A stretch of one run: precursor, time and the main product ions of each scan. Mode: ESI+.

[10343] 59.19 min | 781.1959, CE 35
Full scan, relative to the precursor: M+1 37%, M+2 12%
271.0506:72 433.0833:7 475.0760:4 519.1566:100 533.1627:6 695.1262:5

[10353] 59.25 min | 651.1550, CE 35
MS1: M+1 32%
271.1167:100 433.1600:5 475.1341:3 519.0930:60 565.1467:4

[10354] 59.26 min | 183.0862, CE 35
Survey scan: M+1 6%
68.9361:3 111.0044:4 122.9783:4 128.9461:10 137.0625:5 141.8439:10 146.9880:58 155.0533:6 164.9545:100

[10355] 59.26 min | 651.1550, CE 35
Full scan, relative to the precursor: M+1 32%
271.0554:100 272.1584:85 433.1635:4 434.1456:6 476.1060:6 519.0915:34 520.1437:84 566.1517:8

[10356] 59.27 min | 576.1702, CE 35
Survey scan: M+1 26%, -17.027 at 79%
254.9917:3 271.1165:6 357.4238:4 359.2689:10 394.3749:8 395.1446:100 407.2604:3 410.3478:4 413.3152:24 469.4118:3 486.0372:5 494.4005:17 503.3250:7 529.1846:5 532.4179:4 533.1388:3 534.6889:4 545.4117:4 549.1212:6 557.5732:28 558.6063:13 565.8903:5

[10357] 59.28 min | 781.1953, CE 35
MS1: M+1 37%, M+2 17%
271.0996:76 433.2170:6 475.0776:4 519.1357:100 533.1717:5 695.0909:3 763.2648:3

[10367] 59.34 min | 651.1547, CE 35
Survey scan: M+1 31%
271.0618:100 433.1313:5 519.0908:61 565.0513:7

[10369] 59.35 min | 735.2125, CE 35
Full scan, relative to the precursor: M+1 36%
271.0169:100 272.0934:41 487.1176:6 488.2328:4 519.0453:27 520.1023:22

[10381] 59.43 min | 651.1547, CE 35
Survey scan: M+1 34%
271.0530:100 433.0624:5 475.1716:3 519.0548:60 565.0997:5 618.2846:3

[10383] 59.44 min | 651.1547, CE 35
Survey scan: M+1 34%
271.0757:100 272.0471:78 434.1069:4 476.2057:4 519.2541:34 520.1794:76 566.0903:9 634.1722:4

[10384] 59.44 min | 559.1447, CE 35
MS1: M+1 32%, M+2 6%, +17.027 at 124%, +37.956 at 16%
179.2006:13 221.1482:21 229.0737:12 267.1309:8 273.3206:15 311.2820:55 317.3167:12 341.0884:25 349.3098:16 351.2454:8 357.2072:10 395.1131:22 424.4345:17 427.2533:12 429.0809:8 433.0049:25 445.4742:11 485.2913:9 494.4364:16 496.7662:10 498.0088:9 504.8283:16 513.3632:14 523.2090:22 526.1469:20 531.1981:8 540.2280:59 541.3104:100

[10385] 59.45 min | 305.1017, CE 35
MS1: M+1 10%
202.9946:100

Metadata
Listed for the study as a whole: Petroselinum crispum, blank sample
Mass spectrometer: LTQ-FT (Thermo Fisher Scientific)
Sample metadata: tissue: shoot; treatment: greenhouse grown, 15N labeled; organism: Petroselinum crispum; cultivar: Paramount
Dataset: LC-MS analysis of parsley
